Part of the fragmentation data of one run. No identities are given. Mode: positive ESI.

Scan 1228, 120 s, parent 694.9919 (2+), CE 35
131.0695 ... 7; 133.0852 ... 100; 173.4547 ... 23; 173.4639 ... 81; 177.1112 ... 42; 199.1245 ... 11; 219.8669 ... 8; 221.1373 ... 14; 248.5719 ... 11; 297.3163 ... 10; 301.7902 ... 9; 309.1903 ... 8; 341.3403 ... 13; 344.0797 ... 8; 397.2422 ... 10; 429.0413 ... 9; 430.2380 ... 8; 531.1968 ... 10; 934.2036 ... 9; 972.6115 ... 9; 1225.8348 ... 10; 1344.9496 ... 19

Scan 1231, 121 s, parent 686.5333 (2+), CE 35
128.2741 ... 15; 134.0876 ... 18; 145.7032 ... 18; 150.8957 ... 17; 173.4619 ... 100; 198.9700 ... 19; 206.9638 ... 18; 222.3661 ... 20; 237.7184 ... 19; 238.4461 ... 20; 282.0239 ... 19; 435.7409 ... 22; 509.9540 ... 23; 647.2588 ... 20; 1295.2727 ... 25

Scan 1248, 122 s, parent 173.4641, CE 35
51.1437 ... 10; 51.9699 ... 14; 53.2460 ... 13; 55.1544 ... 12; 57.6653 ... 10; 59.6513 ... 13; 63.8177 ... 11; 68.8699 ... 13; 117.5818 ... 11; 124.0853 ... 12; 127.3788 ... 11; 131.9750 ... 12; 138.2464 ... 12; 146.4296 ... 14; 173.4650 ... 100

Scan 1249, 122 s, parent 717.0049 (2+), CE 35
125.2934 ... 7; 131.0698 ... 7; 133.0852 ... 90; 133.3556 ... 7; 141.8283 ... 7; 146.0694 ... 8; 173.4578 ... 100; 173.4669 ... 25; 177.1113 ... 32; 199.1246 ... 15; 207.8375 ... 9; 221.1373 ... 18; 245.5739 ... 11; 318.3916 ... 9; 347.3009 ... 12; 468.0444 ... 10; 721.1646 ... 12; 1049.6412 ... 11; 1093.8721 ... 11; 1139.1399 ... 11; 1388.9757 ... 33; 1389.9736 ... 11

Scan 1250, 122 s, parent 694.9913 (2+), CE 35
131.0696 ... 19; 133.0853 ... 100; 147.3347 ... 14; 147.3451 ... 17; 147.3541 ... 19; 147.3642 ... 26; 147.3736 ... 18; 173.4609 ... 32; 173.6198 ... 14; 177.1117 ... 35; 178.1160 ... 14; 195.8727 ... 14; 199.3348 ... 13; 221.1372 ... 35; 265.1629 ... 17; 341.3412 ... 15; 478.6764 ... 17; 547.3317 ... 18; 587.8875 ... 14; 1180.4125 ... 21; 1344.9514 ... 53; 1345.9531 ... 36

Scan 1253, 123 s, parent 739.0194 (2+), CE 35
133.0852 ... 99; 146.0926 ... 8; 167.8839 ... 6; 168.1062 ... 6; 173.4598 ... 100; 177.1111 ... 36; 199.1245 ... 12; 211.4818 ... 6; 221.1375 ... 20; 265.1635 ... 9; 285.7136 ... 6; 315.3521 ... 7; 341.3416 ... 11; 353.2159 ... 7; 360.4783 ... 8; 402.7728 ... 7; 442.8096 ... 6; 485.2953 ... 8; 1048.6364 ... 9; 1432.9927 ... 20; 1438.9519 ... 8; 1467.7770 ... 11

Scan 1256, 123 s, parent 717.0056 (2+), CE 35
133.0852 ... 100; 134.0886 ... 21; 147.3191 ... 9; 147.3367 ... 11; 147.3479 ... 14; 147.3567 ... 15; 147.3661 ... 19; 147.3759 ... 15; 173.4631 ... 22; 177.1112 ... 43; 221.1375 ... 30; 299.7090 ... 12; 320.1331 ... 11; 353.2170 ... 16; 552.9564 ... 14; 660.5460 ... 14; 718.5232 ... 15; 1048.6321 ... 16; 1092.6576 ... 15; 1145.8154 ... 12; 1389.9769 ... 29; 1390.9790 ... 30

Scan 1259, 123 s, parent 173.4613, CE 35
67.0537 ... 96; 87.9148 ... 83; 91.0812 ... 89; 143.9427 ... 100

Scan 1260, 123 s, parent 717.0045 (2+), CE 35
130.9640 ... 14; 133.0852 ... 83; 156.4437 ... 14; 166.6068 ... 14; 173.4556 ... 99; 173.4652 ... 100; 177.1112 ... 57; 218.9314 ... 18; 221.1374 ... 35; 246.9097 ... 17; 247.3455 ... 17; 261.8420 ... 16; 279.8767 ... 19; 511.3774 ... 17; 570.7504 ... 19; 639.7741 ... 18; 665.4581 ... 19; 850.6376 ... 19; 874.7098 ... 24; 1016.2269 ... 18; 1388.9727 ... 48

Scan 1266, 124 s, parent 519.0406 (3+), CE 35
131.0696 ... 9; 133.0852 ... 100; 146.0933 ... 8; 155.0984 ... 8; 173.4601 ... 26; 177.1112 ... 55; 199.1244 ... 14; 221.1373 ... 37; 229.6504 ... 9; 243.1503 ... 15; 251.6635 ... 6; 265.1631 ... 9; 309.1896 ... 8; 341.3406 ... 14; 353.2152 ... 9; 385.3665 ... 8; 503.3046 ... 8; 547.3313 ... 12; 568.8505 ... 7; 591.3566 ... 13; 635.3791 ... 7; 740.4615 ... 9

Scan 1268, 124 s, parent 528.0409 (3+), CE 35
133.0853 ... 100; 134.0886 ... 10; 147.3362 ... 8; 147.3453 ... 13; 147.3553 ... 14; 147.3632 ... 15; 173.4628 ... 11; 177.1113 ... 54; 199.1246 ... 12; 204.6042 ... 8; 221.1375 ... 36; 221.6391 ... 11; 240.0894 ... 8; 265.1624 ... 8; 283.1715 ... 8; 320.6092 ... 10; 341.3405 ... 10; 385.3669 ... 10; 496.1933 ... 10; 641.4636 ... 8; 872.5488 ... 9; 1374.6858 ... 9

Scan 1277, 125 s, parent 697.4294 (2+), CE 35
131.0694 ... 9; 133.0852 ... 100; 147.0797 ... 8; 173.4580 ... 52; 173.4672 ... 15; 177.1113 ... 45; 221.1373 ... 27; 225.1265 ... 22; 251.6641 ... 10; 265.1628 ... 9; 285.2774 ... 13; 309.1901 ... 10; 329.3034 ... 10; 353.2158 ... 8; 397.2412 ... 8; 688.9751 ... 18; 872.5412 ... 8; 960.5879 ... 10; 1068.7576 ... 10; 1112.7834 ... 10; 1156.8127 ... 9; 1272.7603 ... 21

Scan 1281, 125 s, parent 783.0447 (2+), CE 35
133.0852 ... 100; 147.3387 ... 17; 147.3490 ... 14; 147.3575 ... 29; 147.3673 ... 20; 147.3766 ... 19; 147.3864 ... 15; 173.4618 ... 23; 177.1113 ... 43; 187.2721 ... 11; 197.4932 ... 11; 199.1249 ... 17; 204.6388 ... 11; 221.1375 ... 25; 234.8179 ... 13; 243.1499 ... 12; 251.0224 ... 16; 341.3406 ... 16; 390.6841 ... 13; 1480.8267 ... 17; 1521.0464 ... 46; 1526.9957 ... 18

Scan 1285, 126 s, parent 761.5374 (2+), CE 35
133.0851 ... 89; 159.2357 ... 16; 173.4563 ... 100; 173.4660 ... 78; 177.1114 ... 31; 240.3593 ... 18; 264.1629 ... 19; 335.8682 ... 20; 377.6552 ... 19; 499.3546 ... 23; 595.8101 ... 20; 725.4844 ... 19; 761.5461 ... 43; 1089.1913 ... 28; 1205.6124 ... 22; 1325.8978 ... 24; 1477.0286 ... 86

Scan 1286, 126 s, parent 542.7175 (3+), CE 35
155.0980 ... 15; 168.1059 ... 7; 173.4611 ... 100; 175.0952 ... 8; 177.1033 ... 7; 177.1113 ... 57; 199.1241 ... 15; 221.1373 ... 36; 243.1500 ... 9; 265.1635 ... 7; 341.3400 ... 12; 353.2163 ... 8; 356.6586 ... 7; 393.5868 ... 8; 547.3301 ... 7; 591.3561 ... 9; 635.3830 ... 7; 679.4077 ... 8; 682.3575 ... 6; 748.8236 ... 7; 1004.6269 ... 7; 1176.2058 ... 7

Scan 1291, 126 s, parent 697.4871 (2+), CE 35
121.5196 ... 10; 124.7043 ... 9; 125.7115 ... 9; 133.0852 ... 40; 150.1011 ... 12; 163.1198 ... 11; 170.9303 ... 12; 173.4544 ... 18; 173.4635 ... 100; 177.1111 ... 38; 194.3083 ... 14; 221.1380 ... 12; 249.4357 ... 15; 366.7435 ... 13; 478.5821 ... 17; 661.5388 ... 15; 742.9980 ... 15; 745.8426 ... 16; 864.7245 ... 15; 1193.8317 ... 17

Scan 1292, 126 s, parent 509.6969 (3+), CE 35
133.0852 ... 100; 134.0879 ... 9; 154.1066 ... 6; 155.0984 ... 9; 173.4579 ... 67; 173.4670 ... 16; 177.1111 ... 55; 199.1243 ... 18; 201.7625 ... 7; 203.2609 ... 8; 208.0354 ... 6; 211.3807 ... 7; 220.2301 ... 8; 221.1374 ... 17; 265.1646 ... 8; 309.1917 ... 9; 313.3089 ... 10; 335.9344 ... 9; 468.2050 ... 9; 696.8597 ... 10; 717.3676 ... 9; 1240.1331 ... 9

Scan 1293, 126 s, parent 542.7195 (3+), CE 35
173.4586 ... 31; 177.1113 ... 100; 199.1246 ... 35; 207.6377 ... 15; 221.1374 ... 53; 221.6390 ... 18; 252.4238 ... 15; 267.3914 ... 15; 283.1740 ... 25; 341.3398 ... 19; 368.7017 ... 16; 425.0854 ... 16; 474.7981 ... 15; 480.4640 ... 15; 483.8118 ... 15; 578.8458 ... 19; 591.3592 ... 17; 635.3821 ... 18; 750.0267 ... 15; 767.4688 ... 22; 821.4227 ... 17; 860.6579 ... 19

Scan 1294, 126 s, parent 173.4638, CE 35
67.7321 ... 43; 68.2268 ... 50; 76.6161 ... 52; 125.3939 ... 48; 126.5570 ... 44; 147.3413 ... 60; 147.3525 ... 97; 147.3627 ... 100; 147.3720 ... 65

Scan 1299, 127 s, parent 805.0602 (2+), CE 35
160.9621 ... 15; 173.4548 ... 36; 173.4642 ... 100; 177.1112 ... 52; 209.4071 ... 16; 218.9127 ... 13; 221.1369 ... 23; 252.5375 ... 14; 253.8616 ... 15; 266.0770 ... 14; 281.9697 ... 14; 306.0960 ... 16; 309.1879 ... 18; 441.3106 ... 15; 605.8564 ... 14; 776.3932 ... 16; 895.9077 ... 17; 966.9563 ... 16; 1065.6426 ... 20; 1349.2653 ... 20; 1565.0756 ... 100; 1566.0625 ... 29

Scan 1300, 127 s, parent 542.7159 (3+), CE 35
154.4549 ... 15; 157.2566 ... 13; 157.7205 ... 14; 160.2842 ... 17; 173.4563 ... 100; 173.4659 ... 69; 176.1779 ... 17; 177.1111 ... 64; 182.2501 ... 19; 221.1371 ... 47; 362.8512 ... 23; 408.0136 ... 21; 421.3007 ... 18; 509.4633 ... 17

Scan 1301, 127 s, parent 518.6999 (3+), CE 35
133.0852 ... 100; 147.3349 ... 7; 147.3444 ... 14; 147.3539 ... 14; 147.3633 ... 9; 147.3733 ... 8; 147.3923 ... 8; 171.7189 ... 8; 173.4596 ... 14; 177.1113 ... 46; 185.4018 ... 8; 193.6305 ... 7; 199.1240 ... 10; 221.1371 ... 56; 234.1683 ... 8; 272.7594 ... 10; 311.5461 ... 8; 353.5771 ... 8; 463.0607 ... 8; 509.7923 ... 8; 561.0177 ... 11; 816.4128 ... 10

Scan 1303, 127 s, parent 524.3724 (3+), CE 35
133.0852 ... 72; 139.9380 ... 6; 144.8955 ... 6; 173.4537 ... 14; 173.4628 ... 100; 177.1113 ... 36; 193.6132 ... 7; 199.1244 ... 10; 210.6284 ... 9; 221.1370 ... 24; 248.0500 ... 8; 250.9666 ... 8; 301.7616 ... 8; 324.2690 ... 7; 405.5257 ... 8; 443.1837 ... 9; 445.1386 ... 8; 853.9247 ... 9; 880.4153 ... 8; 990.2520 ... 9; 1033.3354 ... 9

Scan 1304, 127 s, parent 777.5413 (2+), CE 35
131.0694 ... 9; 133.0850 ... 100; 134.0884 ... 15; 173.4621 ... 20; 175.0954 ... 8; 177.1111 ... 46; 178.1145 ... 10; 199.1241 ... 8; 221.1370 ... 26; 222.1399 ... 8; 309.1892 ... 9; 313.3087 ... 14; 314.3118 ... 10; 358.3377 ... 8; 770.0283 ... 17; 770.5321 ... 18; 779.0450 ... 55; 1142.8182 ... 9; 1230.8707 ... 11; 1274.8953 ... 10; 1318.9186 ... 10; 1362.9503 ... 10

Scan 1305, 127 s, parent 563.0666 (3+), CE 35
146.0932 ... 7; 155.0983 ... 13; 173.4566 ... 9; 175.0958 ... 12; 177.1114 ... 100; 178.1146 ... 18; 199.1245 ... 24; 199.6260 ... 16; 221.1375 ... 44; 221.6391 ... 19; 222.1406 ... 17; 243.1507 ... 12; 265.1637 ... 10; 283.1743 ... 11; 309.1895 ... 12; 341.3411 ... 11; 342.3445 ... 10; 353.2166 ... 8; 385.3672 ... 10; 386.3709 ... 8; 547.3317 ... 18; 591.3613 ... 8

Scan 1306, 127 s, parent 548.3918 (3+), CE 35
146.0931 ... 10; 155.0983 ... 14; 173.4557 ... 19; 173.4654 ... 22; 177.1114 ... 100; 178.1148 ... 19; 199.1245 ... 19; 199.6261 ... 15; 221.1376 ... 59; 221.6392 ... 20; 222.1403 ... 15; 229.6510 ... 10; 243.1505 ... 17; 243.6523 ... 12; 265.1636 ... 14; 283.1744 ... 15; 309.1899 ... 13; 341.3409 ... 13; 353.2161 ... 13; 385.3675 ... 12; 406.2489 ... 11; 592.3629 ... 10

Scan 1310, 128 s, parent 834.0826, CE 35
89.0592 ... 100; 106.8453 ... 32; 125.9918 ... 33; 133.0851 ... 100; 139.0209 ... 38; 145.1611 ... 38; 309.1733 ... 53; 486.0953 ... 52; 629.6446 ... 54

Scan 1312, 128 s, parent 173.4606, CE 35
55.0539 ... 85; 72.0050 ... 92; 84.9875 ... 87; 88.9621 ... 100; 147.1866 ... 98

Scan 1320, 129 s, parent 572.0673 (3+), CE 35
147.3361 ... 33; 147.3444 ... 30; 147.3540 ... 47; 147.3634 ... 52; 147.3719 ... 33; 173.4579 ... 41; 173.4652 ... 39; 177.1113 ... 100; 184.3673 ... 27; 221.1375 ... 75; 299.9652 ... 28; 308.6472 ... 24; 350.5761 ... 30; 498.3834 ... 28; 828.9894 ... 32; 906.9580 ... 30

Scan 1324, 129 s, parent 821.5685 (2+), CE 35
173.4615 ... 100; 175.0955 ... 23; 177.1113 ... 65; 221.1373 ... 47; 221.6387 ... 18; 265.1624 ... 14; 269.2825 ... 13; 274.1795 ... 13; 313.3089 ... 25; 314.3115 ... 15; 353.2163 ... 17; 358.3401 ... 13; 715.7310 ... 13; 813.5574 ... 18; 814.0540 ... 31; 1093.6732 ... 19; 1181.7239 ... 14; 1182.7339 ... 15; 1229.8665 ... 14; 1273.8951 ... 21; 1317.9310 ... 14; 1450.0138 ... 14

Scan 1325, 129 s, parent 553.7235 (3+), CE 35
146.0933 ... 11; 173.4565 ... 36; 173.4657 ... 20; 177.1112 ... 100; 178.1148 ... 22; 199.1240 ... 18; 199.6260 ... 15; 221.1374 ... 47; 231.9204 ... 10; 256.4982 ... 10; 265.1635 ... 12; 273.3099 ... 9; 353.2156 ... 16; 357.3364 ... 15; 377.1009 ... 11; 401.9239 ... 10; 402.1308 ... 11; 462.8743 ... 10; 570.5473 ... 12; 696.4391 ... 16; 713.2346 ... 12; 951.9807 ... 11

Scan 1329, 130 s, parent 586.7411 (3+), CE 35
173.4553 ... 59; 173.4644 ... 100; 177.1112 ... 49; 199.1239 ... 12; 221.1371 ... 26; 229.1537 ... 10; 230.1952 ... 11; 265.1634 ... 13; 279.7316 ... 10; 288.8702 ... 11; 311.9042 ... 10; 396.1349 ... 12; 460.6294 ... 11; 472.7479 ... 14; 552.9973 ... 12; 557.9318 ... 11; 562.1433 ... 13; 708.8868 ... 12; 740.4581 ... 12; 768.2144 ... 10; 1071.5508 ... 12; 1530.5582 ... 13

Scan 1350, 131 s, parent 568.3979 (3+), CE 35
146.0929 ... 16; 168.6077 ... 15; 173.4565 ... 70; 173.4662 ... 43; 177.1113 ... 100; 178.1148 ... 22; 221.1375 ... 42; 221.6387 ... 31; 229.6502 ... 22; 265.1628 ... 15; 283.1737 ... 17; 296.2120 ... 15; 313.3095 ... 24; 354.2199 ... 16; 357.3349 ... 17; 416.8185 ... 16; 488.5510 ... 15; 546.9524 ... 15; 756.5337 ... 19; 1078.7271 ... 16; 1416.9211 ... 20; 1473.6006 ... 15

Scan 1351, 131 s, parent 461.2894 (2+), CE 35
121.0642 ... 100; 133.0853 ... 55; 147.3288 ... 12; 147.3489 ... 14; 147.3583 ... 20; 147.3690 ... 13; 147.3785 ... 12; 165.0903 ... 56; 173.4574 ... 15; 173.4645 ... 10; 177.1112 ... 31; 183.0880 ... 11; 188.3461 ... 9; 209.1166 ... 14; 316.8602 ... 11; 397.1404 ... 12; 447.5815 ... 16; 503.3053 ... 13; 684.4084 ... 14; 765.6176 ... 12; 772.4614 ... 13; 867.0234 ... 12

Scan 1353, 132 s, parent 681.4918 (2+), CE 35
126.7379 ... 2; 133.0849 ... 3; 134.6739 ... 2; 172.7879 ... 3; 173.4565 ... 9; 173.4655 ... 7; 212.2800 ... 3; 245.8898 ... 3; 259.6859 ... 3; 264.5237 ... 3; 295.5910 ... 3; 327.1766 ... 3; 353.2287 ... 100; 365.4467 ... 3; 375.8918 ... 3; 385.3065 ... 3; 479.3712 ... 4; 598.5575 ... 3; 656.7579 ... 4; 666.0473 ... 4; 907.9680 ... 4; 1016.9733 ... 4

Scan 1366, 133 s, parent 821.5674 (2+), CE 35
147.9196 ... 9; 170.0056 ... 11; 173.4558 ... 82; 173.4652 ... 100; 177.1114 ... 28; 197.2708 ... 11; 339.5707 ... 13; 400.1296 ... 13; 532.1377 ... 15; 630.4875 ... 13; 723.4619 ... 12; 1290.3317 ... 15

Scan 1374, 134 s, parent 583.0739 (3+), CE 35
155.0980 ... 11; 173.4607 ... 30; 177.1112 ... 100; 178.1146 ... 18; 199.1242 ... 28; 199.6262 ... 18; 207.6375 ... 12; 221.1373 ... 61; 221.6391 ... 12; 222.1398 ... 15; 229.6500 ... 11; 265.1630 ... 19; 283.1730 ... 11; 309.1885 ... 11; 310.1933 ... 11; 311.2932 ... 16; 313.3091 ... 16; 371.2267 ... 14; 397.2432 ... 13; 635.3822 ... 14; 918.5681 ... 13; 965.7089 ... 14

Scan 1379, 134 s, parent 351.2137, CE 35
65.9263 ... 46; 165.0877 ... 45; 189.0657 ... 47; 205.9846 ... 47; 276.2714 ... 46; 282.0038 ... 53; 315.1571 ... 58; 351.2128 ... 100

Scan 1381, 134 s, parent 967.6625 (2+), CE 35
173.4618 ... 10; 175.0955 ... 12; 177.1112 ... 80; 199.1241 ... 11; 221.1372 ... 35; 251.6633 ... 10; 265.1631 ... 13; 283.1734 ... 13; 309.1894 ... 11; 341.3402 ... 26; 353.2158 ... 12; 385.3669 ... 18; 397.2431 ... 10; 959.1458 ... 10; 959.6493 ... 29; 967.6593 ... 100; 1180.7218 ... 10; 1522.0508 ... 15; 1566.0807 ... 10; 1609.1160 ... 10; 1610.1100 ... 10; 1742.1919 ... 11

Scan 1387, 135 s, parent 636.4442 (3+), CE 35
177.1112 ... 100; 178.1148 ... 21; 199.1242 ... 34; 207.6370 ... 12; 221.1373 ... 42; 222.1408 ... 15; 243.1506 ... 18; 243.6521 ... 16; 265.1637 ... 17; 309.1895 ... 21; 341.3398 ... 24; 385.3657 ... 15; 502.8127 ... 12; 629.4562 ... 21; 637.9669 ... 19; 696.4346 ... 13; 784.4838 ... 16; 948.7129 ... 18; 992.7393 ... 13; 993.7472 ... 13; 1037.7698 ... 19; 1080.7905 ... 13

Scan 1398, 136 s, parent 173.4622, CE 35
55.2091 ... 20; 55.2196 ... 24; 61.8932 ... 18; 64.8307 ... 20; 73.7183 ... 20; 74.4717 ... 23; 110.6735 ... 21; 139.4067 ... 25; 155.3091 ... 21; 173.4614 ... 100

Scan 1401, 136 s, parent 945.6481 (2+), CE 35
173.4562 ... 58; 173.4658 ... 44; 177.1115 ... 33; 199.1243 ... 9; 221.1376 ... 8; 265.1630 ... 10; 331.4839 ... 7; 341.3413 ... 14; 352.3060 ... 7; 353.2159 ... 9; 355.7911 ... 8; 370.4435 ... 9; 530.1414 ... 8; 755.4362 ... 8; 929.5729 ... 8; 937.1346 ... 19; 945.6453 ... 100; 1075.6487 ... 9; 1256.8933 ... 15; 1356.8258 ... 14; 1400.8405 ... 13; 1759.9662 ... 8

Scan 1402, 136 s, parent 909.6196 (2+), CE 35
173.4623 ... 100; 175.0958 ... 14; 177.1113 ... 50; 178.1145 ... 10; 199.1248 ... 8; 221.1380 ... 18; 265.1634 ... 11; 269.2818 ... 8; 309.1893 ... 12; 310.1940 ... 8; 313.3097 ... 8; 357.3349 ... 11; 358.3376 ... 8; 449.1191 ... 8; 902.1137 ... 17; 902.6083 ... 17; 911.1222 ... 92; 911.6262 ... 19; 938.2010 ... 8; 1357.8201 ... 8; 1362.9429 ... 8; 1671.1239 ... 8

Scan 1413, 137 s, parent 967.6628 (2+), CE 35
173.4574 ... 19; 173.4668 ... 6; 177.1112 ... 30; 199.1243 ... 6; 221.1372 ... 17; 243.1507 ... 5; 265.1627 ... 5; 273.6763 ... 4; 309.1897 ... 7; 341.3402 ... 11; 385.3663 ... 8; 959.1448 ... 12; 959.6451 ... 8; 967.6599 ... 100; 1004.6190 ... 4; 1224.7529 ... 4; 1256.8942 ... 4; 1268.7667 ... 5; 1521.0543 ... 4; 1565.0759 ... 6; 1609.1034 ... 7; 1653.1283 ... 5

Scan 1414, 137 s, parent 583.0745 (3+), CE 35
155.0985 ... 11; 173.4584 ... 77; 177.1114 ... 100; 199.1244 ... 33; 207.6373 ... 11; 221.1373 ... 62; 221.6393 ... 12; 243.1511 ... 14; 265.1634 ... 15; 273.6779 ... 13; 283.1748 ... 20; 313.3081 ... 20; 327.2016 ... 11; 353.2164 ... 18; 357.3351 ... 15; 538.5377 ... 13; 569.7646 ... 11; 635.3843 ... 14; 665.4194 ... 20; 679.4080 ... 12; 828.5121 ... 16; 855.5203 ... 13

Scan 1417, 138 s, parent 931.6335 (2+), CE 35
177.1112 ... 39; 199.1242 ... 9; 221.1371 ... 20; 251.6636 ... 6; 283.1736 ... 7; 309.1896 ... 6; 313.3087 ... 16; 353.2159 ... 8; 357.3355 ... 8; 397.2428 ... 6; 923.1165 ... 17; 931.6312 ... 100; 1180.7183 ... 7; 1312.7987 ... 7; 1316.9152 ... 6; 1360.9407 ... 6; 1404.9695 ... 7; 1448.9980 ... 8; 1493.0208 ... 8; 1537.0454 ... 6; 1581.0662 ... 7; 1625.0975 ... 6

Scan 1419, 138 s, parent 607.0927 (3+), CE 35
146.0933 ... 12; 162.4613 ... 12; 173.4629 ... 83; 177.1113 ... 100; 199.1243 ... 44; 219.1672 ... 12; 221.1378 ... 47; 229.6507 ... 16; 243.1503 ... 22; 252.9822 ... 12; 265.1635 ... 16; 273.6761 ... 11; 319.6399 ... 13; 343.5555 ... 11; 369.7014 ... 14; 591.3562 ... 42; 634.3962 ... 13; 657.4006 ... 19; 836.0778 ... 14; 855.5063 ... 13; 905.1462 ... 14; 1501.4852 ... 15

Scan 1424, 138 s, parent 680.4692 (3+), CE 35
159.8469 ... 6; 172.4354 ... 6; 173.4599 ... 100; 177.1114 ... 15; 181.5030 ... 6; 182.2286 ... 6; 183.4306 ... 6; 210.4090 ... 8; 283.5145 ... 7; 316.8360 ... 7; 317.6949 ... 7; 318.0378 ... 7; 323.9964 ... 6; 338.6690 ... 7; 344.7449 ... 6; 435.1310 ... 7; 488.0477 ... 7; 564.3664 ... 7; 828.5035 ... 8; 851.8104 ... 8; 996.4697 ... 8; 1755.1051 ... 8

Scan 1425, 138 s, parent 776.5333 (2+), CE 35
133.0851 ... 59; 137.2058 ... 8; 143.7898 ... 9; 166.1464 ... 9; 173.4594 ... 100; 176.4559 ... 9; 177.1111 ... 19; 190.1896 ... 9; 221.1380 ... 11; 235.2409 ... 10; 278.3014 ... 11; 315.3512 ... 11; 341.3395 ... 15; 355.0690 ... 17; 359.0279 ... 13; 371.1004 ... 15; 506.0852 ... 13; 551.3251 ... 19; 776.5336 ... 96; 1212.8811 ... 15; 1359.4430 ... 14

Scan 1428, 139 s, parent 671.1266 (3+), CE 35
168.1060 ... 15; 173.4573 ... 83; 173.4666 ... 32; 177.1113 ... 100; 199.1243 ... 17; 221.1377 ... 52; 229.6501 ... 21; 243.1505 ... 23; 251.6640 ... 25; 283.1736 ... 15; 309.1890 ... 30; 313.3081 ... 26; 327.2002 ... 15; 357.3355 ... 26; 441.2686 ... 14; 767.4683 ... 16; 819.5016 ... 21; 822.8005 ... 17; 843.5765 ... 19; 863.5336 ... 23; 865.5926 ... 17; 1915.9044 ... 22

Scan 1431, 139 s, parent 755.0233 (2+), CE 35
133.0853 ... 62; 162.0479 ... 8; 173.4620 ... 100; 177.1114 ... 35; 195.1832 ... 11; 195.7862 ... 9; 207.0332 ... 10; 221.1373 ... 18; 334.0393 ... 10; 385.1977 ... 12; 552.9360 ... 13; 556.6860 ... 11; 755.0219 ... 42; 868.3700 ... 11; 1110.4296 ... 11; 1294.4216 ... 11

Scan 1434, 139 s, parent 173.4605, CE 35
70.0649 ... 88; 72.9819 ... 67; 85.8943 ... 59; 97.1231 ... 59; 121.9142 ... 65; 128.0699 ... 100; 132.1512 ... 66; 146.1736 ... 64; 154.0000 ... 59

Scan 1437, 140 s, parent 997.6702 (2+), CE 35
158.4358 ... 5; 173.4574 ... 30; 173.4666 ... 12; 177.1116 ... 18; 193.9444 ... 5; 199.4169 ... 5; 209.6914 ... 6; 221.1374 ... 7; 251.2445 ... 5; 313.3083 ... 7; 324.8720 ... 5; 325.6253 ... 6; 327.6721 ... 7; 371.5610 ... 5; 375.4516 ... 6; 406.2455 ... 6; 456.2419 ... 5; 979.9575 ... 6; 989.1601 ... 7; 997.6815 ... 100; 1082.1593 ... 6; 1360.9496 ... 6

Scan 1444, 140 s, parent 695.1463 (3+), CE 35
173.4635 ... 22; 175.0955 ... 22; 177.1114 ... 100; 178.1143 ... 15; 199.1244 ... 16; 199.6260 ... 19; 221.1372 ... 36; 221.6389 ... 15; 229.6509 ... 27; 239.1488 ... 14; 243.1499 ... 23; 265.1631 ... 15; 283.1749 ... 14; 341.3407 ... 27; 353.2164 ... 17; 581.5563 ... 15; 679.4084 ... 53; 903.1324 ... 15; 1126.8326 ... 19; 1648.0389 ... 16; 1915.6241 ... 21; 1951.1530 ... 16

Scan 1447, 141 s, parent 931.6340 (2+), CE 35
161.1171 ... 9; 173.4548 ... 41; 173.4643 ... 100; 177.1113 ... 34; 199.1251 ... 9; 221.1379 ... 19; 223.5308 ... 10; 229.6508 ... 10; 265.1628 ... 9; 303.2482 ... 10; 309.1903 ... 10; 313.3094 ... 22; 336.9483 ... 8; 345.4031 ... 10; 357.3372 ... 11; 407.5271 ... 9; 490.8542 ... 10; 535.4745 ... 10; 923.6191 ... 26; 931.6298 ... 56; 1184.8442 ... 15; 1851.7074 ... 13

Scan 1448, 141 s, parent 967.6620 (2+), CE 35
155.0986 ... 13; 173.4561 ... 18; 173.4650 ... 17; 177.1112 ... 86; 199.1236 ... 16; 221.1373 ... 33; 265.1632 ... 23; 341.3403 ... 30; 385.3665 ... 24; 784.1617 ... 13; 959.6496 ... 38; 967.6600 ... 100; 1010.6862 ... 13; 1145.9253 ... 14; 1180.7252 ... 20; 1291.8630 ... 12; 1357.8292 ... 12; 1365.5140 ... 13; 1388.9928 ... 15; 1401.8484 ... 13; 1489.9099 ... 16; 1653.1219 ... 13

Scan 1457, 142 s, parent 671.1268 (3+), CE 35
175.0957 ... 15; 177.1114 ... 100; 199.1243 ... 23; 221.1375 ... 62; 229.6505 ... 19; 243.1503 ... 16; 251.6634 ... 13; 265.1640 ... 18; 309.1900 ... 15; 313.3089 ... 26; 319.7631 ... 12; 341.7758 ... 13; 353.2160 ... 20; 357.3353 ... 16; 397.2421 ... 9; 671.1268 ... 11; 731.9538 ... 12; 784.4858 ... 14; 819.5044 ... 11; 887.6063 ... 10; 888.1041 ... 11; 1052.7612 ... 12

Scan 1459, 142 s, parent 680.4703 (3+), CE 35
173.4586 ... 39; 177.1114 ... 100; 178.1149 ... 14; 199.1244 ... 23; 221.1376 ... 46; 229.6506 ... 14; 243.1506 ... 18; 265.1638 ... 15; 309.1898 ... 17; 341.3407 ... 24; 353.2157 ... 13; 385.3674 ... 21; 496.2702 ... 13; 552.3293 ... 12; 608.3901 ... 14; 664.4568 ... 33; 672.9805 ... 19; 673.4819 ... 13; 872.5359 ... 13; 992.7393 ... 12; 1036.7687 ... 14; 1124.8124 ... 13

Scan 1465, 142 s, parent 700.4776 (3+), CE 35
173.4622 ... 100; 177.1113 ... 62; 199.1247 ... 13; 221.1377 ... 21; 243.1504 ... 13; 265.1630 ... 10; 273.6771 ... 9; 283.1743 ... 16; 309.1892 ... 9; 313.3092 ... 14; 353.2164 ... 9; 357.3341 ... 10; 511.5622 ... 8; 684.5283 ... 9; 695.1375 ... 11; 767.4630 ... 8; 877.2072 ... 9; 888.1083 ... 9; 932.1318 ... 12; 954.1535 ... 10; 1469.6991 ... 9; 1915.8025 ... 14

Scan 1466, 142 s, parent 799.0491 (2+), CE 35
133.0852 ... 29; 145.8284 ... 14; 161.5740 ... 13; 170.2822 ... 13; 173.4574 ... 100; 173.4667 ... 35; 176.6056 ... 12; 199.1246 ... 14; 221.0854 ... 12; 236.8768 ... 12; 262.1934 ... 14; 364.4983 ... 14; 440.4515 ... 14; 452.3952 ... 14; 486.5921 ... 15; 524.1017 ... 16; 547.4274 ... 15; 614.9145 ... 14; 799.0521 ... 28; 861.4086 ... 16; 884.8105 ... 16; 1044.8016 ... 16

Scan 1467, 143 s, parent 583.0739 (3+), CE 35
147.3450 ... 70; 147.3529 ... 83; 147.3622 ... 74; 147.3708 ... 67; 147.3802 ... 50; 173.4584 ... 96; 177.1115 ... 66; 221.1372 ... 80; 221.6388 ... 46; 222.8654 ... 43; 251.3927 ... 47; 282.2774 ... 56; 288.4942 ... 46; 499.5722 ... 51; 501.7761 ... 49; 515.1530 ... 46; 538.5375 ... 100; 639.9755 ... 44; 841.8076 ... 45; 1003.0875 ... 48; 1023.0964 ... 54; 1249.3502 ... 50

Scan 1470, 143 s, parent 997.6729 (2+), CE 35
161.1163 ... 10; 173.4573 ... 90; 173.4676 ... 27; 177.1111 ... 58; 221.1370 ... 39; 229.6510 ... 10; 265.1635 ... 13; 309.1892 ... 20; 313.3086 ... 26; 357.3352 ... 30; 397.2414 ... 16; 477.8442 ... 9; 989.1547 ... 28; 989.6611 ... 23; 997.6757 ... 100; 1533.9196 ... 11; 1582.0693 ... 19; 1626.1014 ... 13; 1670.1040 ... 12; 1714.1500 ... 14; 1758.1708 ... 11; 1846.2166 ... 10

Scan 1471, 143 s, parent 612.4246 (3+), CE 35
161.8165 ... 18; 162.0429 ... 24; 173.4608 ... 52; 175.3139 ... 20; 177.0526 ... 19; 177.1113 ... 100; 186.0209 ... 24; 219.6021 ... 23; 221.1372 ... 52; 231.6153 ... 24; 265.1634 ... 32; 308.5054 ... 23; 327.9562 ... 26; 327.9772 ... 24; 408.2309 ... 28; 595.4752 ... 69; 790.9205 ... 33; 978.9071 ... 27

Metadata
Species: Homo sapiens
Instrument: Obitrap ID-X Tribrid
Study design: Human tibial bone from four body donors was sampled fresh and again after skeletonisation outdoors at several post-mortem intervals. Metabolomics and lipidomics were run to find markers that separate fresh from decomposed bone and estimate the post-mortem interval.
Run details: time: 2-10 days (fresh, pre-placement); method: HILIC, positive ESI, metabolomics; clinical group: deceased body donor; decomposition stage: Fresh; material: tibial bone
Study: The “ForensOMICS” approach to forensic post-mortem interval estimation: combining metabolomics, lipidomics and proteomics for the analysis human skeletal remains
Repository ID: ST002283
